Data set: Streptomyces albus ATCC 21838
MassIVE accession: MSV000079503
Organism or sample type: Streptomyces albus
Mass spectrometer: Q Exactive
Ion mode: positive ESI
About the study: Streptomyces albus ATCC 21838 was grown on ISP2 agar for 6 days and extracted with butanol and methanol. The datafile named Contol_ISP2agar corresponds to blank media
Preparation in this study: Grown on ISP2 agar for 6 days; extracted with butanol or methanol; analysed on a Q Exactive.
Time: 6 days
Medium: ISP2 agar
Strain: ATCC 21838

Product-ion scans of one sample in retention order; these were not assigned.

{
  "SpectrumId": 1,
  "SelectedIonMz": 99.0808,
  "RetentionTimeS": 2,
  "mzs": [81.070, 99.081],
  "intensities": [100, 30]
}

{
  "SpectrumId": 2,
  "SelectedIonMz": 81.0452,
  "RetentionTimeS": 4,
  "mzs": [81.018, 81.045, 81.070],
  "intensities": [13, 73, 100]
}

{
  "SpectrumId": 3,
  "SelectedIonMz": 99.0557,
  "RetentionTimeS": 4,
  "mzs": [81.070, 99.056],
  "intensities": [100, 23]
}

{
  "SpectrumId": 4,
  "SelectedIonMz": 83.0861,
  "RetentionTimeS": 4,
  "mzs": [83.050, 83.061, 83.086],
  "intensities": [100, 14, 26]
}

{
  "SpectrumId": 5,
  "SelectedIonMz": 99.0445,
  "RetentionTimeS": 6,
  "mzs": [81.070, 99.045],
  "intensities": [100, 12]
}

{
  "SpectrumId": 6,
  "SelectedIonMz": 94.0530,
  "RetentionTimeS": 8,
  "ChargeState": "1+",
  "mzs": [80.035, 82.014],
  "intensities": [32, 100]
}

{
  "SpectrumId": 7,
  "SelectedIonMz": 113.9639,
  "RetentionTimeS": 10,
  "mzs": [90.948, 96.081, 108.959, 113.964],
  "intensities": [100, 4, 5, 87]
}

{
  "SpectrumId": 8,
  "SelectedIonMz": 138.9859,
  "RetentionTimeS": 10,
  "mzs": [93.070, 97.065, 97.960, 113.964, 114.971, 115.970, 116.972, 121.029, 121.101, 138.986],
  "intensities": [3, 2, 13, 2, 3, 100, 8, 10, 2, 70]
}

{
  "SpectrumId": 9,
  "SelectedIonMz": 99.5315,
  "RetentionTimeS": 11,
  "mzs": [80.946, 81.070, 83.086, 87.005, 88.005, 90.948, 97.010],
  "intensities": [19, 22, 4, 9, 100, 3, 46]
}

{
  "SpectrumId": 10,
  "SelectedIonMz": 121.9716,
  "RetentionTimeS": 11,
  "mzs": [80.946, 98.956, 116.966],
  "intensities": [98, 25, 100]
}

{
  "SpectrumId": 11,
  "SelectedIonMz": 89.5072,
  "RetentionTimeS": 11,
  "mzs": [87.005, 87.506],
  "intensities": [100, 2]
}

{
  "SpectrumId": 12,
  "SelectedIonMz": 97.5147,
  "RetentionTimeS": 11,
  "mzs": [86.007, 88.953, 90.948],
  "intensities": [100, 10, 27]
}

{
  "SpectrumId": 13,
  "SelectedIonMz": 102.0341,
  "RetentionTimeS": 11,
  "mzs": [82.882, 84.053, 85.029, 88.023, 90.001, 91.002, 97.008],
  "intensities": [4, 7, 6, 33, 9, 8, 100]
}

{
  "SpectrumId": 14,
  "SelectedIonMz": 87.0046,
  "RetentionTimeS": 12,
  "mzs": [87.005, 87.045, 87.092],
  "intensities": [100, 49, 4]
}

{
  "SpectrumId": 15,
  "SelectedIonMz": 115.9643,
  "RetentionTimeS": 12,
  "mzs": [88.076, 90.948, 92.949, 93.037, 98.069, 98.097, 113.964, 115.963],
  "intensities": [17, 5, 47, 100, 5, 4, 7, 41]
}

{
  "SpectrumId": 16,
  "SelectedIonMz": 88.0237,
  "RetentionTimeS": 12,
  "mzs": [85.007, 86.008, 88.023],
  "intensities": [14, 100, 60]
}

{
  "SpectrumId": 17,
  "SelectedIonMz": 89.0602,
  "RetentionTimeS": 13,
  "mzs": [87.005],
  "intensities": [100]
}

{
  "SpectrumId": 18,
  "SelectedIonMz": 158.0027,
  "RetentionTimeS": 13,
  "mzs": [97.008, 102.092, 106.992, 111.969, 125.003, 139.963, 158.003],
  "intensities": [28, 11, 97, 13, 100, 2, 5]
}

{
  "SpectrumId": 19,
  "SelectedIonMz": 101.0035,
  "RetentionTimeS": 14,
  "mzs": [82.012, 82.943, 83.014, 83.050, 89.002, 90.001, 98.008, 99.006],
  "intensities": [7, 8, 2, 100, 59, 12, 25, 2]
}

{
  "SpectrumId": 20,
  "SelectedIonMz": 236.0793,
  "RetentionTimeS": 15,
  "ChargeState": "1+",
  "mzs": [133.016, 149.011, 162.043, 176.058, 177.066, 192.090, 236.079],
  "intensities": [4, 100, 21, 31, 11, 7, 41]
}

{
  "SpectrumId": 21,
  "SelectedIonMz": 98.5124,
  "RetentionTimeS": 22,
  "mzs": [80.946, 81.070, 87.005, 90.948, 96.010],
  "intensities": [7, 4, 100, 7, 8]
}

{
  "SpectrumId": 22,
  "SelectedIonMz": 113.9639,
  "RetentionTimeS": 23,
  "mzs": [86.061, 90.948, 91.058, 96.081, 108.959, 113.964],
  "intensities": [9, 100, 3, 3, 7, 53]
}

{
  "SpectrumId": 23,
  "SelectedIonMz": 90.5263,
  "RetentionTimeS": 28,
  "mzs": [84.946, 87.005, 88.005, 88.023],
  "intensities": [7, 6, 100, 33]
}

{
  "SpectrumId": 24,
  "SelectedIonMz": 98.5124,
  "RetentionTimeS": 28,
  "mzs": [80.946, 81.070, 87.005, 90.948, 96.010],
  "intensities": [8, 6, 100, 9, 8]
}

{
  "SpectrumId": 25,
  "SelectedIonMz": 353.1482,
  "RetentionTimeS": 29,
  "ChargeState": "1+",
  "mzs": [120.081, 133.017, 173.048, 189.043, 191.059, 209.069, 219.054, 221.122, 237.064, 307.142],
  "intensities": [2, 3, 4, 4, 35, 7, 100, 2, 11, 10]
}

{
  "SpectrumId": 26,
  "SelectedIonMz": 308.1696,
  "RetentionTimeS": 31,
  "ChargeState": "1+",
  "mzs": [116.966, 171.013, 173.029, 209.065, 227.076, 229.091, 243.107, 251.112, 283.138, 285.154],
  "intensities": [25, 14, 66, 17, 18, 74, 28, 19, 17, 100]
}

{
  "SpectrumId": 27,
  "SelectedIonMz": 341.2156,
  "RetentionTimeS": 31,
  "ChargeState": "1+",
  "mzs": [116.966, 173.029, 209.065, 211.080, 227.076, 229.091, 243.107, 251.112, 283.138, 285.154],
  "intensities": [17, 41, 11, 11, 13, 56, 24, 13, 16, 100]
}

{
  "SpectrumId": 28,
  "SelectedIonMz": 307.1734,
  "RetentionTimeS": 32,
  "mzs": [115.970, 172.032, 208.069, 210.084, 226.080, 228.095, 242.111, 250.116, 282.142, 284.158],
  "intensities": [24, 51, 13, 14, 15, 64, 28, 18, 18, 100]
}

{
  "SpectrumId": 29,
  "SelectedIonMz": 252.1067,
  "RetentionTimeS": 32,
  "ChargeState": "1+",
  "mzs": [114.971, 116.966, 130.982, 136.062, 171.013, 173.029, 187.044, 209.065, 227.075, 229.091],
  "intensities": [7, 99, 13, 86, 22, 98, 20, 7, 20, 100]
}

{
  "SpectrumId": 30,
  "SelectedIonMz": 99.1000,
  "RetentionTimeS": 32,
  "mzs": [80.946, 81.034, 81.045, 81.070, 87.005, 88.005, 90.948, 94.012, 97.010],
  "intensities": [9, 3, 2, 97, 100, 69, 11, 2, 26]
}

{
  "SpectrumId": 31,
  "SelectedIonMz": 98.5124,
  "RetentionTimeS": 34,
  "mzs": [80.042, 81.070, 83.904, 87.005, 96.010],
  "intensities": [3, 5, 3, 100, 6]
}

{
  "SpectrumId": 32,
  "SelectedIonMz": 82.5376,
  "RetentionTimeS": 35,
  "mzs": [80.035, 82.538],
  "intensities": [100, 16]
}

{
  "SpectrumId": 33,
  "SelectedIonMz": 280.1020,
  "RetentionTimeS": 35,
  "mzs": [116.966, 126.950, 144.961, 148.095, 149.023, 150.027, 196.065, 200.919, 201.024, 257.086],
  "intensities": [22, 11, 100, 4, 4, 3, 6, 3, 23, 8]
}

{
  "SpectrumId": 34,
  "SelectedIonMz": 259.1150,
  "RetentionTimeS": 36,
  "mzs": [84.045, 84.081, 86.097, 113.964, 146.958, 185.042, 196.112, 241.103, 242.118, 259.115],
  "intensities": [2, 4, 13, 7, 6, 89, 4, 13, 10, 100]
}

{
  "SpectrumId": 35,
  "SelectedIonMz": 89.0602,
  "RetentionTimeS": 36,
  "mzs": [87.005],
  "intensities": [100]
}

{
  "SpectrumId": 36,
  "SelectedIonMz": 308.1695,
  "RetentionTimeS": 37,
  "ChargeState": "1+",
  "mzs": [116.966, 171.013, 173.029, 209.065, 227.076, 229.091, 243.107, 251.112, 283.138, 285.154],
  "intensities": [24, 14, 59, 16, 15, 69, 27, 18, 17, 100]
}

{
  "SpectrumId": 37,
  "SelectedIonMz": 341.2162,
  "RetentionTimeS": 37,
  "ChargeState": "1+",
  "mzs": [116.966, 173.029, 209.065, 211.080, 227.075, 229.091, 243.107, 251.112, 283.138, 285.154],
  "intensities": [16, 37, 10, 9, 13, 53, 23, 13, 15, 100]
}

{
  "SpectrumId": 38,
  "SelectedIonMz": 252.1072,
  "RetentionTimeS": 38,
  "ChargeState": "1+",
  "mzs": [98.956, 116.966, 130.982, 136.062, 171.013, 173.029, 187.044, 209.065, 227.076, 229.091],
  "intensities": [7, 88, 12, 36, 22, 93, 18, 8, 18, 100]
}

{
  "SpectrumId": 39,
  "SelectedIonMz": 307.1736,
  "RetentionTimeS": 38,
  "mzs": [115.970, 172.032, 208.069, 210.084, 226.079, 228.095, 242.111, 250.116, 282.142, 284.158],
  "intensities": [23, 51, 13, 12, 14, 65, 26, 17, 18, 100]
}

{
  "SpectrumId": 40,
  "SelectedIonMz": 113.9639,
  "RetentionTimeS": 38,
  "mzs": [86.061, 90.948, 96.081, 97.065, 108.959, 113.964],
  "intensities": [2, 100, 5, 4, 7, 72]
}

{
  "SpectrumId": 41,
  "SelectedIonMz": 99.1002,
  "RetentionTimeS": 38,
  "mzs": [80.946, 81.045, 81.070, 87.005, 88.005, 90.948, 94.004, 96.010, 97.010],
  "intensities": [11, 2, 82, 100, 56, 13, 2, 14, 29]
}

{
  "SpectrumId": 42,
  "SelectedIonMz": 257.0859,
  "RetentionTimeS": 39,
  "mzs": [116.966, 126.950, 140.068, 144.961, 155.975, 177.956, 200.919, 201.023, 228.913],
  "intensities": [29, 8, 23, 100, 2, 8, 6, 19, 5]
}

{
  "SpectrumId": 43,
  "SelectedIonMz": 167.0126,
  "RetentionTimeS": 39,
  "mzs": [84.960, 102.971, 107.086, 119.036, 121.084, 121.102, 125.986, 143.967, 143.997, 149.023],
  "intensities": [100, 9, 5, 5, 44, 6, 6, 5, 5, 20]
}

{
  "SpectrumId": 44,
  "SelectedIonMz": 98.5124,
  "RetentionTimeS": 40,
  "mzs": [81.071, 87.005, 90.948, 96.010],
  "intensities": [4, 100, 6, 5]
}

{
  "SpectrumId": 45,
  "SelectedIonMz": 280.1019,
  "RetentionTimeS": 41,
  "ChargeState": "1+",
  "mzs": [116.966, 126.951, 144.961, 149.023, 150.027, 201.024, 257.086, 257.121],
  "intensities": [23, 9, 100, 2, 2, 24, 8, 2]
}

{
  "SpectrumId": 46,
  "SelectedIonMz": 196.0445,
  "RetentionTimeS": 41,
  "mzs": [80.946, 98.956, 116.966, 130.982, 139.982, 153.997, 171.012, 173.029],
  "intensities": [4, 9, 100, 4, 15, 4, 6, 38]
}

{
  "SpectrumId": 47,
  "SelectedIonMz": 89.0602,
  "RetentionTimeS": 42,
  "mzs": [87.005],
  "intensities": [100]
}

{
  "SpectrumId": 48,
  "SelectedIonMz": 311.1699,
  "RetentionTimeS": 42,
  "mzs": [118.963, 142.966, 175.025, 176.029, 231.088, 232.092, 246.108, 254.113, 286.141, 288.154],
  "intensities": [26, 48, 50, 25, 35, 39, 20, 19, 19, 100]
}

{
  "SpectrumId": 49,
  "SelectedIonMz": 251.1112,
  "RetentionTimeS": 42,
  "mzs": [114.971, 115.970, 129.986, 152.047, 170.017, 172.032, 186.048, 208.069, 226.079, 228.095],
  "intensities": [11, 82, 10, 12, 17, 85, 18, 7, 18, 100]
}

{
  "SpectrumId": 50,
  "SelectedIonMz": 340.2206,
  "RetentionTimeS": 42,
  "mzs": [172.032, 194.977, 208.070, 224.987, 226.080, 228.095, 242.111, 251.039, 282.144, 284.158],
  "intensities": [35, 14, 12, 13, 14, 57, 27, 12, 20, 100]
}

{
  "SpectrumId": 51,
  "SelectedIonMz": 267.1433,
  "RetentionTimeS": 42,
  "mzs": [98.985, 116.966, 130.982, 171.012, 173.029, 187.044, 200.918, 209.065, 228.914, 229.091],
  "intensities": [19, 73, 22, 24, 100, 22, 18, 20, 15, 20]
}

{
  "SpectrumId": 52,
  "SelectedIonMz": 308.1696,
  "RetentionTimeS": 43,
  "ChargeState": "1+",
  "mzs": [116.966, 173.029, 209.065, 211.081, 227.076, 229.091, 243.107, 251.112, 283.138, 285.154],
  "intensities": [25, 63, 16, 13, 16, 66, 31, 20, 17, 100]
}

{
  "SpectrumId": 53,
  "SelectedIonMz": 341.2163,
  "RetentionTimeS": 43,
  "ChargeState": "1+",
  "mzs": [116.966, 173.029, 209.065, 211.080, 227.076, 229.091, 243.107, 251.112, 283.138, 285.154],
  "intensities": [16, 38, 10, 9, 11, 51, 24, 14, 16, 100]
}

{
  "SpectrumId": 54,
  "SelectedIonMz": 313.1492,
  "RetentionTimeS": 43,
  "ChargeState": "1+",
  "mzs": [116.966, 126.951, 144.961, 201.024, 257.086],
  "intensities": [24, 12, 100, 28, 10]
}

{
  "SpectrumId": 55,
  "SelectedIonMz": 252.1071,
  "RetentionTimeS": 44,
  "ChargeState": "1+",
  "mzs": [98.956, 116.966, 130.982, 136.062, 171.013, 173.029, 187.044, 209.065, 227.076, 229.091],
  "intensities": [8, 79, 10, 16, 20, 90, 20, 8, 19, 100]
}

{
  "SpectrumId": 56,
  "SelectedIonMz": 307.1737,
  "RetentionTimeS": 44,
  "mzs": [115.970, 170.017, 172.032, 210.084, 226.080, 228.095, 242.111, 250.116, 282.142, 284.158],
  "intensities": [22, 13, 54, 14, 16, 65, 28, 17, 20, 100]
}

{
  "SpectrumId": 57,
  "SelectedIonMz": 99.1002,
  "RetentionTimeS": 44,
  "mzs": [80.946, 81.070, 87.005, 88.005, 90.948, 96.010, 97.010],
  "intensities": [22, 97, 100, 57, 5, 5, 22]
}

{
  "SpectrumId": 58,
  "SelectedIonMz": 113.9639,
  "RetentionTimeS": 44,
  "mzs": [90.948, 91.058, 96.081, 108.958, 113.964],
  "intensities": [100, 4, 5, 6, 53]
}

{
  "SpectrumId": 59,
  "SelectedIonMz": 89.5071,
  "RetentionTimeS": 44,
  "mzs": [87.005],
  "intensities": [100]
}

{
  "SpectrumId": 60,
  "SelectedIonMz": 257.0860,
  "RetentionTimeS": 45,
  "mzs": [116.966, 118.963, 126.951, 140.068, 144.961, 200.919, 201.023, 257.086],
  "intensities": [28, 4, 9, 17, 100, 6, 16, 4]
}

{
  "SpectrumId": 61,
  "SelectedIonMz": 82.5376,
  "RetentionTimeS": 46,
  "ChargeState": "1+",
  "mzs": [80.035, 80.058],
  "intensities": [100, 12]
}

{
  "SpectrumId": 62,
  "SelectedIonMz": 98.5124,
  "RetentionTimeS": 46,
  "mzs": [81.070, 87.004, 90.948, 96.010],
  "intensities": [14, 100, 6, 7]
}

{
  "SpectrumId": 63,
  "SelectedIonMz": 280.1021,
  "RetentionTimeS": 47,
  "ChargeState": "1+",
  "mzs": [116.966, 126.951, 144.961, 201.023, 257.086, 257.122],
  "intensities": [22, 9, 100, 24, 7, 2]
}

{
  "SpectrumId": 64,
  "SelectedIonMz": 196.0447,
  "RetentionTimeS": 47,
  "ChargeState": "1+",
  "mzs": [80.946, 98.956, 116.966, 130.982, 139.982, 153.998, 171.013, 173.029],
  "intensities": [5, 7, 100, 4, 13, 4, 5, 37]
}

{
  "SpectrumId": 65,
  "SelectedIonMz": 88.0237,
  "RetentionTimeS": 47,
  "mzs": [86.003, 86.007, 88.022],
  "intensities": [15, 58, 100]
}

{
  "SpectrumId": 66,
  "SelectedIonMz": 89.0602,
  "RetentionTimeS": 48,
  "mzs": [87.005],
  "intensities": [100]
}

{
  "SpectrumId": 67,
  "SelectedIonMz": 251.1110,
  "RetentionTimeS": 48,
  "mzs": [114.971, 115.970, 129.986, 152.047, 170.017, 171.033, 172.032, 186.048, 226.079, 228.095],
  "intensities": [8, 75, 10, 9, 21, 7, 85, 19, 18, 100]
}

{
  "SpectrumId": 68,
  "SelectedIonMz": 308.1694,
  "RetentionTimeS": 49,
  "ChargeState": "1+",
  "mzs": [116.966, 171.013, 173.029, 209.065, 227.076, 229.091, 243.107, 251.112, 283.138, 285.154],
  "intensities": [21, 13, 57, 15, 15, 64, 28, 17, 17, 100]
}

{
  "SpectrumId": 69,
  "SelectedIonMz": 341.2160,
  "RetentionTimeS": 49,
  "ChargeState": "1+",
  "mzs": [116.966, 173.029, 209.065, 211.080, 227.076, 229.091, 243.107, 251.112, 283.138, 285.154],
  "intensities": [15, 37, 10, 10, 13, 49, 23, 12, 14, 100]
}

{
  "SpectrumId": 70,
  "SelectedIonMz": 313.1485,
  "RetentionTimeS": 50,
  "mzs": [116.966, 126.950, 144.961, 183.013, 201.024, 257.086],
  "intensities": [23, 11, 100, 3, 37, 10]
}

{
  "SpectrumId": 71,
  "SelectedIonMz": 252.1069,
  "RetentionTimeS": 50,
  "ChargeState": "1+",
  "mzs": [98.956, 116.966, 130.982, 136.062, 171.013, 173.029, 187.044, 209.065, 227.076, 229.091],
  "intensities": [10, 83, 10, 13, 21, 90, 19, 8, 18, 100]
}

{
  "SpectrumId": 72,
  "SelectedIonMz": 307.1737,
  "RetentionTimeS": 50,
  "mzs": [115.970, 170.017, 172.032, 210.084, 226.079, 228.095, 242.111, 250.116, 282.142, 284.158],
  "intensities": [22, 12, 48, 12, 16, 59, 27, 16, 17, 100]
}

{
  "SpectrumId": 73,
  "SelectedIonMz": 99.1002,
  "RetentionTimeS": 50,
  "mzs": [80.946, 81.070, 84.946, 87.005, 88.005, 90.948, 96.010, 97.010],
  "intensities": [27, 100, 2, 94, 60, 17, 6, 27]
}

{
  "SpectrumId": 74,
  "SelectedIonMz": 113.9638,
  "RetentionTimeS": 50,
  "mzs": [90.948, 91.058, 96.081, 108.958, 113.964],
  "intensities": [100, 3, 4, 7, 57]
}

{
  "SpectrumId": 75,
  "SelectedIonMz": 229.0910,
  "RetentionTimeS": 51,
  "mzs": [116.966, 130.982, 171.013, 173.029, 182.908, 187.044, 200.919, 218.929, 227.075, 229.091],
  "intensities": [100, 8, 19, 73, 8, 8, 25, 9, 4, 38]
}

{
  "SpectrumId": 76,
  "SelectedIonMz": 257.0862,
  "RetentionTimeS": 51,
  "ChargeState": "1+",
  "mzs": [116.966, 126.950, 140.068, 144.961, 200.918, 201.024, 257.087],
  "intensities": [25, 10, 16, 100, 4, 17, 4]
}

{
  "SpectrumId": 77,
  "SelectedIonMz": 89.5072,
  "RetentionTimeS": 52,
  "mzs": [87.005],
  "intensities": [100]
}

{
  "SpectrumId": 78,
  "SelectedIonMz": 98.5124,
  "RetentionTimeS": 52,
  "mzs": [80.946, 87.005, 90.948, 96.010],
  "intensities": [4, 100, 6, 8]
}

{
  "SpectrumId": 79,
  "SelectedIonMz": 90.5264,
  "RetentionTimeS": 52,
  "mzs": [84.946, 87.005, 88.005, 88.024],
  "intensities": [5, 4, 100, 30]
}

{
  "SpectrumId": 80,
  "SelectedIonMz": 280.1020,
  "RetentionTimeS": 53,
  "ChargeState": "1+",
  "mzs": [116.966, 126.951, 144.961, 201.024, 257.086, 257.122],
  "intensities": [22, 10, 100, 23, 7, 2]
}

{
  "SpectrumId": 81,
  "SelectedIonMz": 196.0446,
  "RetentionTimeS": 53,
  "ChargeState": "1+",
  "mzs": [80.946, 98.956, 116.966, 130.982, 139.982, 153.998, 171.013, 173.029],
  "intensities": [5, 7, 100, 4, 13, 4, 5, 36]
}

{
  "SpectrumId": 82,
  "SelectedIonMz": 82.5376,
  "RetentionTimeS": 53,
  "mzs": [80.035],
  "intensities": [100]
}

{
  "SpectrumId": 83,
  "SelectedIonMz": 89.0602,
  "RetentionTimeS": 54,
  "mzs": [87.005],
  "intensities": [100]
}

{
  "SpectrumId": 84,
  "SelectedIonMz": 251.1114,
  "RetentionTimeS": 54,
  "mzs": [114.971, 115.970, 129.986, 152.047, 170.017, 172.032, 186.048, 208.069, 226.079, 228.095],
  "intensities": [10, 78, 10, 8, 23, 87, 20, 8, 16, 100]
}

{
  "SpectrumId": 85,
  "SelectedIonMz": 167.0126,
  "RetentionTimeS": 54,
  "mzs": [84.960, 102.971, 107.086, 120.080, 121.084, 125.097, 125.986, 139.098, 143.967, 149.023],
  "intensities": [100, 9, 8, 3, 39, 3, 5, 3, 3, 25]
}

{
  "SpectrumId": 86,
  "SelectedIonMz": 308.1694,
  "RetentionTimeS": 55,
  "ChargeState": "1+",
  "mzs": [116.966, 171.013, 173.029, 209.065, 227.075, 229.091, 243.107, 251.112, 283.138, 285.154],
  "intensities": [24, 13, 55, 15, 16, 66, 29, 18, 18, 100]
}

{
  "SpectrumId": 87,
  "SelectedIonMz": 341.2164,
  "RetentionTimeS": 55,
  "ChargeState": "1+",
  "mzs": [116.966, 173.029, 209.065, 211.080, 227.075, 229.091, 243.107, 251.112, 283.138, 285.154],
  "intensities": [15, 35, 11, 9, 13, 57, 21, 13, 15, 100]
}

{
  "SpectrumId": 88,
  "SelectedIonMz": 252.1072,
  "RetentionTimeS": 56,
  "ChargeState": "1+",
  "mzs": [98.956, 116.966, 130.982, 136.062, 171.013, 173.029, 187.044, 199.044, 227.076, 229.091],
  "intensities": [9, 85, 11, 10, 22, 93, 20, 7, 19, 100]
}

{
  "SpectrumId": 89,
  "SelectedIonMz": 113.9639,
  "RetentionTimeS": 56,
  "mzs": [86.060, 90.948, 91.058, 96.081, 108.959, 113.964],
  "intensities": [2, 100, 3, 4, 6, 57]
}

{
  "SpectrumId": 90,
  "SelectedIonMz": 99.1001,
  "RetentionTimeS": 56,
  "mzs": [80.946, 81.070, 87.005, 88.005, 90.948, 96.010, 97.010],
  "intensities": [38, 75, 100, 69, 10, 4, 21]
}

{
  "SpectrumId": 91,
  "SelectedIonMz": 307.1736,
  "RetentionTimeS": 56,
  "mzs": [115.970, 172.032, 208.069, 210.085, 226.079, 228.095, 242.111, 250.116, 282.142, 284.158],
  "intensities": [21, 51, 13, 11, 13, 58, 26, 15, 18, 100]
}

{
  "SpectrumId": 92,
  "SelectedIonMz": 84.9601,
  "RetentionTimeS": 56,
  "mzs": [84.912, 84.960, 85.029, 85.051, 85.065, 85.076],
  "intensities": [1, 100, 19, 3, 6, 1]
}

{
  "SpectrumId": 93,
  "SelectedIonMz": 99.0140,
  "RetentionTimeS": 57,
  "mzs": [80.946, 81.070, 87.005, 88.005, 90.948, 96.010, 97.010],
  "intensities": [13, 45, 100, 22, 14, 4, 9]
}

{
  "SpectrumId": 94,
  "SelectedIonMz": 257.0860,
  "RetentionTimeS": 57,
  "mzs": [116.966, 126.951, 140.068, 144.961, 200.919, 201.023, 257.086],
  "intensities": [26, 10, 11, 100, 2, 17, 3]
}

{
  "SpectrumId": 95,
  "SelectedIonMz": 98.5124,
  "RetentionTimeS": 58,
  "mzs": [81.071, 87.004, 90.948, 96.010],
  "intensities": [4, 100, 10, 11]
}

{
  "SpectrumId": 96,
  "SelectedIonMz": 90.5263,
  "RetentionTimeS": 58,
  "mzs": [84.946, 88.005, 88.024],
  "intensities": [6, 100, 32]
}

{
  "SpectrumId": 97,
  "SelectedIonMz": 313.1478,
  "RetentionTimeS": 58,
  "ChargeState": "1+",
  "mzs": [116.966, 126.950, 144.961, 201.024, 257.086],
  "intensities": [19, 11, 100, 33, 12]
}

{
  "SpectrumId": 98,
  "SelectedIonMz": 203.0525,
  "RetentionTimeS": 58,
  "mzs": [84.960, 86.097, 87.106, 146.958, 147.117, 175.064, 203.053],
  "intensities": [6, 4, 3, 3, 5, 4, 100]
}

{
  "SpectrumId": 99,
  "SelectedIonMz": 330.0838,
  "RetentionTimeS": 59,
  "mzs": [176.933, 194.943, 212.955, 251.006],
  "intensities": [15, 100, 4, 12]
}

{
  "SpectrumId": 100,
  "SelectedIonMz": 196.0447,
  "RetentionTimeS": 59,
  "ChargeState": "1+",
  "mzs": [80.946, 98.956, 116.966, 130.982, 139.982, 153.998, 171.013, 173.029],
  "intensities": [6, 8, 100, 4, 12, 4, 6, 38]
}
